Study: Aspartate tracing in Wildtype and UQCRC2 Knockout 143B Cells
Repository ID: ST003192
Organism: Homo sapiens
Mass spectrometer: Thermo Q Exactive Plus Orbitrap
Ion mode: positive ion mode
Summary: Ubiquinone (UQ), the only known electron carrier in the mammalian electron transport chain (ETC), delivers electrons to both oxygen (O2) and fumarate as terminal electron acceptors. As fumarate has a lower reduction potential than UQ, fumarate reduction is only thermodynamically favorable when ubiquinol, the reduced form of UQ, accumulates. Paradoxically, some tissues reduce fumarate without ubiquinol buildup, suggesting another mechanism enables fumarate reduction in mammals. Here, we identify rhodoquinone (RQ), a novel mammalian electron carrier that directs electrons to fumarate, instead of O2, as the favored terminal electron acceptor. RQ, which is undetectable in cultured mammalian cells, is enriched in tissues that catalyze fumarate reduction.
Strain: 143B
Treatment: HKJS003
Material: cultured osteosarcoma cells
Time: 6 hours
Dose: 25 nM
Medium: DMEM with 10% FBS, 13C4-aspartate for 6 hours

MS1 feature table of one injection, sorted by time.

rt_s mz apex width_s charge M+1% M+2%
259 286.958 3.7e4 16 - - -
259 223.169 3.7e4 16 - - -
259 141.102 3.6e4 20 - - -
259 521.326 3.4e4 15 - - -
259 177.091 2.8e4 10 - - -
261 220.126 2.4e5 9 - - -
261 198.112 4.3e4 23 - - -
261 210.028 4.3e4 46 - - -
261 332.185 4.0e4 10 - - -
261 231.133 3.5e4 16 - - -
261 184.133 3.5e4 25 - - -
261 102.055 3.2e4 38 - - -
262 260.160 7.2e4 30 - - -
262 193.159 3.7e4 13 - - -
262 249.184 3.5e4 41 - - -
264 203.102 5.0e4 28 - - -
264 109.065 3.9e4 33 - - -
264 140.070 3.5e4 41 - - -
265 251.184 4.3e4 9 - - -
265 125.038 3.6e4 22 - - -
265 201.123 2.5e4 9 - - -
266 133.076 1.9e5 6 - - -
266 202.122 6.0e4 32 - - -
266 335.278 5.5e4 151 - - -
266 173.155 5.3e4 22 - - -
266 180.138 5.3e4 156 - - -
266 73.029 5.1e4 16 - - -
266 109.076 5.0e4 32 - - -
266 317.063 4.8e4 23 - - -
266 126.066 4.7e4 33 - - -
266 200.164 4.5e4 12 - - -
266 134.071 4.0e4 19 - - -
266 214.180 3.7e4 7 - - -
266 206.117 3.6e4 10 - - -
266 172.156 3.4e4 12 - - -
268 164.107 6.3e4 49 - - -
268 228.268 5.2e4 13 - - -
268 139.112 5.2e4 134 - - -
268 370.153 5.0e4 10 - - -
268 210.112 4.8e4 41 - - -
268 225.138 4.5e4 31 - - -
268 181.059 4.5e4 23 - - -
268 251.070 4.2e4 55 - - -
268 149.020 4.1e4 13 - - -
269 178.122 1.8e5 65 - - -
269 324.091 1.8e5 32 - - -
269 264.081 1.4e5 29 - - -
269 220.012 1.0e5 26 - - -
269 277.199 9.5e4 381 - - -
269 191.085 8.6e4 14 - - -
269 90.018 6.1e4 71 - - -
269 134.117 5.1e4 26 - - -
269 265.175 4.4e4 20 - - -
269 137.025 4.0e4 20 - - -
269 165.091 3.7e4 25 - - -
271 461.210 2.5e5 17 - - -
271 142.086 1.3e5 46 - - -
271 160.097 1.2e5 30 - - -
271 475.169 8.9e4 30 - - -
271 228.103 6.2e4 23 - - -
271 204.111 5.8e4 16 - - -
271 319.222 5.2e4 20 - - -
271 323.094 5.0e4 26 - - -
271 91.059 5.0e4 12 - - -
271 280.055 4.3e4 12 - - -
271 177.127 3.8e4 14 - - -
272 116.034 1.6e5 23 - - -
272 137.096 5.4e4 10 - - -
272 249.184 4.5e4 49 - - -
274 156.102 1.8e5 35 - - -
274 223.125 1.1e5 22 - - -
274 229.235 7.6e4 48 - - -
274 242.087 6.0e4 16 - - -
274 282.279 5.6e4 135 - - -
274 453.173 4.1e4 17 - - -
274 284.960 3.5e4 13 - - -
275 149.092 1.5e5 17 - - -
275 98.023 9.8e4 14 - - -
275 245.117 9.0e4 23 - - -
275 492.271 8.7e4 17 - - -
275 126.055 5.6e4 14 - - -
275 99.056 4.7e4 100 - - -
275 226.125 4.5e4 23 - - -
275 135.117 3.3e4 12 - - -
275 179.106 3.2e4 12 - - -
277 174.112 2.4e5 23 - - -
277 124.076 2.1e5 23 - - -
277 215.139 1.2e5 29 - - -
277 483.192 1.1e5 13 - - -
277 220.225 9.3e4 23 - - -
277 369.148 8.1e4 26 - - -
277 495.147 6.3e4 16 - - -
277 461.196 5.8e4 19 - - -
277 171.116 5.1e4 7 - - -
277 333.176 4.9e4 10 - - -
277 247.117 4.7e4 16 - - -
277 165.102 4.4e4 57 - - -
277 708.509 4.3e4 13 - - -
277 129.066 4.1e4 51 - - -
278 447.213 2.0e5 20 - - -
278 469.195 9.3e4 13 - - -
278 220.094 9.3e4 22 - - -
278 114.062 7.6e4 10 - - -
278 95.049 6.6e4 27 - - -
278 192.102 6.3e4 35 - - -
278 270.214 6.0e4 96 - - -
278 260.193 5.5e4 195 - - -
278 257.149 5.5e4 81 - - -
278 284.294 5.1e4 199 - - -
278 243.097 4.8e4 10 - - -
279 72.045 1.7e5 29 - - -
279 220.152 1.0e5 13 - - -
279 112.076 8.7e4 33 - - -
279 157.988 6.9e4 65 - - -
279 198.185 6.3e4 158 - - -
279 86.006 5.7e4 72 - - -
279 153.138 5.0e4 16 - - -
279 298.095 4.5e4 23 - - -
279 206.154 4.5e4 27 - - -
279 256.175 4.2e4 7 - - -
279 391.283 4.1e4 14 - - -
279 209.153 3.8e4 22 - - -
279 192.174 3.7e4 40 - - -
281 220.082 1.5e5 14 - - -
281 146.117 7.8e4 30 - - -
281 136.048 7.7e4 12 - - -
281 346.073 7.5e4 25 - - -
281 462.213 5.5e4 16 - - -
281 149.020 4.1e4 13 - - -
281 394.188 3.2e4 12 - - -
282 453.187 2.5e5 23 1 20 -
282 325.153 1.9e5 12 - - -
282 353.116 1.1e5 29 - - -
282 220.090 1.0e5 19 - - -
282 127.087 9.2e4 132 - - -
282 137.046 8.6e4 17 - - -
282 446.217 6.2e4 17 - - -
282 138.055 5.9e4 23 - - -
282 73.029 4.2e4 32 - - -
282 684.201 4.0e4 9 - - -
284 212.105 1.5e5 10 - - -
284 115.063 1.3e5 13 - - -
284 237.086 1.1e5 14 - - -
284 109.076 6.3e4 10 - - -
284 227.139 5.5e4 48 - - -
284 132.065 5.5e4 29 - - -
284 258.196 5.0e4 12 - - -
284 161.110 4.4e4 215 - - -
284 227.154 3.8e4 14 - - -
285 166.095 1.8e5 14 - - -
285 120.074 1.0e5 10 - - -
285 120.091 9.1e4 14 - - -
285 166.072 8.8e4 14 - - -
285 166.100 7.6e4 13 - - -
285 212.074 6.5e4 17 - - -
285 115.095 6.3e4 28 - - -
285 154.086 6.3e4 173 - - -
285 156.050 5.6e4 164 - - -
285 308.279 5.3e4 48 - - -
285 151.075 4.6e4 58 - - -
285 396.331 4.3e4 10 - - -
287 166.078 2.7e5 16 - - -
287 212.084 2.2e5 36 - - -
287 241.154 1.9e5 51 - - -
287 105.070 1.1e5 25 - - -
287 166.098 8.0e4 12 - - -
287 128.143 5.3e4 65 - - -
287 225.138 4.0e4 22 - - -
287 611.183 2.9e4 10 - - -
288 190.086 2.3e5 13 - - -
288 157.170 2.2e5 55 - - -
288 144.081 2.1e5 14 - - -
288 212.105 2.1e5 32 - - -
288 121.078 1.8e5 9 - - -
288 167.083 1.8e5 14 - - -
288 119.073 1.1e5 14 - - -
288 536.393 9.0e4 16 1 38 -
288 703.572 7.6e4 14 - - -
288 400.243 7.4e4 71 - - -
288 244.063 6.7e4 13 - - -
288 548.295 6.5e4 16 - - -
288 147.080 6.3e4 25 - - -
288 211.053 4.1e4 12 - - -
288 223.169 3.9e4 13 - - -
290 158.117 2.3e5 17 - - -
290 760.583 1.6e5 17 - - -
290 409.066 1.1e5 14 - - -
290 404.217 8.2e4 12 - - -
290 188.068 7.4e4 10 - - -
290 105.045 7.2e4 30 - - -
290 552.163 6.1e4 10 - - -
290 251.070 6.0e4 71 - - -
290 732.551 5.9e4 35 - - -
290 432.279 5.8e4 61 - - -
290 199.175 4.8e4 27 - - -
290 77.039 4.7e4 12 - - -
290 124.039 4.7e4 67 - - -
290 399.143 4.1e4 16 - - -
290 174.149 3.3e4 13 - - -
291 214.099 2.7e5 103 - - -
291 93.070 1.8e5 17 - - -
291 423.182 1.8e5 52 - - -
291 102.047 1.4e5 14 - - -
291 387.084 1.2e5 12 - - -
291 200.091 8.6e4 22 - - -
291 212.080 8.3e4 45 - - -
291 276.144 8.0e4 17 - - -
291 518.212 7.3e4 13 - - -
291 200.164 6.3e4 187 - - -
291 79.055 6.3e4 17 - - -
291 505.221 6.0e4 6 - - -
291 229.154 5.8e4 19 - - -
291 234.185 5.8e4 52 - - -
291 177.127 5.2e4 29 - - -
291 207.112 5.1e4 9 - - -
291 168.123 4.4e4 126 - - -
291 176.092 4.4e4 29 - - -
291 125.082 4.2e4 20 - - -
291 758.567 3.9e4 12 - - -
292 157.079 2.7e5 6 - - -
292 185.110 2.5e5 6 - - -
292 121.078 1.7e5 7 - - -
292 120.089 1.1e5 17 - - -
292 121.065 8.8e4 35 - - -
292 213.138 8.6e4 30 - - -
292 148.075 6.9e4 29 - - -
292 786.597 5.9e4 43 - - -
292 132.065 5.3e4 30 - - -
292 141.138 4.8e4 25 - - -
292 204.138 4.8e4 48 - - -
292 213.112 4.7e4 13 - - -
292 389.079 4.1e4 7 - - -
292 229.082 4.1e4 10 - - -
292 109.065 4.0e4 41 - - -
292 82.066 4.0e4 23 - - -
294 271.226 6.7e4 38 - - -
294 198.128 6.1e4 58 - - -
294 151.086 5.1e4 30 - - -
294 126.055 5.0e4 51 - - -
294 335.278 4.6e4 29 - - -
294 186.221 4.4e4 39 - - -
294 422.183 4.4e4 12 - - -
294 295.226 4.1e4 9 - - -
295 200.200 9.6e4 27 - - -
295 216.123 7.5e4 20 - - -
295 294.154 6.6e4 22 - - -
295 226.024 5.6e4 12 - - -
295 620.153 5.6e4 6 - - -
295 138.055 5.4e4 19 - - -
295 324.216 5.3e4 17 - - -
295 201.123 5.2e4 35 - - -
295 195.138 4.7e4 154 - - -
297 156.065 1.5e5 19 - - -
297 421.137 7.5e4 19 - - -
297 214.064 4.9e4 16 - - -
297 176.143 4.9e4 38 - - -
297 261.121 4.8e4 67 - - -
297 267.195 4.7e4 44 - - -
297 332.185 4.3e4 6 - - -
297 290.134 4.0e4 19 - - -
298 345.086 2.3e5 23 1 23 -
298 114.055 9.5e4 46 - - -
298 125.038 4.7e4 25 - - -
298 129.066 4.2e4 29 - - -
298 447.159 4.0e4 7 - - -
298 159.157 3.5e4 17 - - -
298 127.074 3.4e4 29 - - -
298 245.149 3.2e4 16 - - -
298 124.041 3.1e4 10 - - -
300 87.056 1.1e5 16 - - -
300 258.196 6.0e4 13 - - -
300 217.107 3.5e4 20 - - -
300 611.183 3.2e4 13 - - -
300 283.190 3.1e4 12 - - -
300 286.958 2.8e4 7 - - -
301 183.095 5.4e4 46 - - -
301 127.123 5.2e4 20 - - -
301 194.154 5.0e4 179 - - -
301 429.278 4.3e4 16 - - -
303 109.076 4.7e4 48 - - -
304 139.098 1.9e5 15 - - -
304 144.065 1.3e5 25 - - -
304 262.164 9.4e4 19 - - -
304 126.066 6.9e4 20 - - -
304 128.953 6.0e4 12 - - -
304 393.297 4.5e4 16 - - -
304 153.138 3.5e4 12 - - -
304 242.284 3.2e4 9 - - -
305 141.066 2.5e5 17 - - -
305 212.033 5.9e4 13 - - -
305 164.067 3.6e4 16 - - -
307 208.064 8.1e4 19 - - -
307 134.117 3.4e4 12 - - -
307 199.170 2.8e4 6 - - -
308 178.086 8.2e4 36 - - -
308 206.067 6.5e4 318 - - -
308 125.096 5.0e4 15 - - -
308 105.111 4.6e4 33 - - -
308 222.148 3.8e4 44 - - -
308 165.102 3.4e4 16 - - -
308 116.962 3.2e4 13 - - -
308 255.195 2.7e4 12 - - -
310 544.456 4.4e4 22 - - -
310 458.383 3.4e4 16 - - -
310 235.913 3.2e4 15 - - -
310 330.059 3.2e4 10 - - -
310 340.393 3.1e4 16 - - -
310 125.060 2.9e4 7 - - -
310 220.169 2.8e4 13 - - -
311 186.076 1.2e5 22 - - -
311 171.157 5.6e4 13 - - -
311 151.112 3.6e4 12 - - -
311 242.174 3.3e4 30 - - -
313 148.097 1.2e5 20 - - -
313 140.070 6.4e4 33 - - -
313 129.070 3.7e4 29 - - -
314 171.141 4.3e4 26 - - -
314 804.486 2.8e4 20 - - -
316 212.084 2.4e5 81 - - -
316 137.046 1.5e5 17 - - -
316 209.068 7.2e4 35 - - -
316 164.107 6.2e4 100 - - -
316 183.113 6.0e4 20 - - -
316 136.076 5.9e4 32 - - -
316 421.199 5.8e4 30 - - -
316 732.551 4.3e4 28 - - -
316 146.060 3.9e4 12 - - -
316 143.081 3.5e4 13 - - -
316 212.195 3.1e4 17 - - -
317 132.096 2.4e5 10 - - -
317 132.109 1.2e5 14 - - -
317 192.065 1.0e5 16 - - -
317 212.109 9.5e4 32 - - -
317 179.091 6.2e4 168 - - -
317 450.210 5.4e4 10 - - -
317 115.054 4.5e4 32 - - -
317 123.117 4.3e4 17 - - -
317 151.086 3.7e4 35 - - -
319 229.170 2.7e5 12 - - -
319 176.066 2.4e5 29 - - -
319 203.102 1.9e5 20 - - -
319 209.092 1.9e5 14 - - -
319 132.094 1.3e5 10 - - -
319 101.108 8.6e4 17 - - -
319 280.096 7.3e4 46 - - -
319 141.138 5.4e4 16 - - -
319 438.241 5.2e4 23 - - -
319 210.112 4.9e4 58 - - -
319 204.137 4.7e4 16 - - -
319 227.154 4.6e4 36 - - -
319 206.154 3.8e4 20 - - -
319 165.091 3.8e4 36 - - -
319 329.142 3.3e4 16 - - -
319 199.176 3.1e4 12 - - -
320 193.095 1.8e5 23 - - -
320 370.233 1.3e5 35 - - -
320 133.107 9.7e4 10 - - -
320 132.092 7.7e4 12 - - -
320 134.108 7.3e4 17 - - -
320 260.124 6.2e4 15 - - -
320 786.598 6.2e4 28 - - -
320 505.220 6.2e4 25 - - -
320 343.093 5.9e4 28 - - -
320 272.147 5.8e4 38 - - -
320 552.185 5.0e4 29 - - -
320 132.052 4.9e4 28 - - -
320 758.567 4.9e4 14 - - -
320 246.144 4.3e4 25 - - -
320 95.049 4.3e4 16 - - -
320 391.283 4.2e4 25 - - -
320 424.185 3.8e4 17 - - -
320 142.948 3.4e4 12 - - -
320 226.107 3.2e4 22 - - -
321 416.260 1.5e5 23 1 37 -
321 215.094 1.2e5 64 - - -
321 321.111 8.6e4 35 - - -
321 204.111 7.9e4 14 - - -
321 132.112 5.4e4 10 - - -
321 168.102 4.6e4 52 - - -
321 141.983 4.5e4 54 - - -
321 86.105 3.6e4 7 - - -
321 127.112 3.3e4 10 - - -
321 164.136 3.0e4 19 - - -
321 86.071 3.0e4 6 - - -
323 132.108 2.6e5 12 - - -
323 228.098 2.3e5 17 - - -
323 212.103 2.1e5 36 - - -
323 319.116 1.8e5 32 - - -
323 213.094 1.7e5 99 - - -
323 236.124 1.1e5 39 - - -
323 270.074 9.8e4 29 - - -
323 107.086 6.3e4 136 - - -
323 530.203 5.1e4 14 - - -
323 161.132 4.8e4 39 - - -
323 86.101 4.4e4 7 - - -
323 257.149 4.1e4 12 - - -
324 133.076 1.6e5 6 - - -
324 341.097 1.3e5 26 - - -
324 222.116 6.7e4 43 - - -
324 387.153 6.6e4 28 - - -
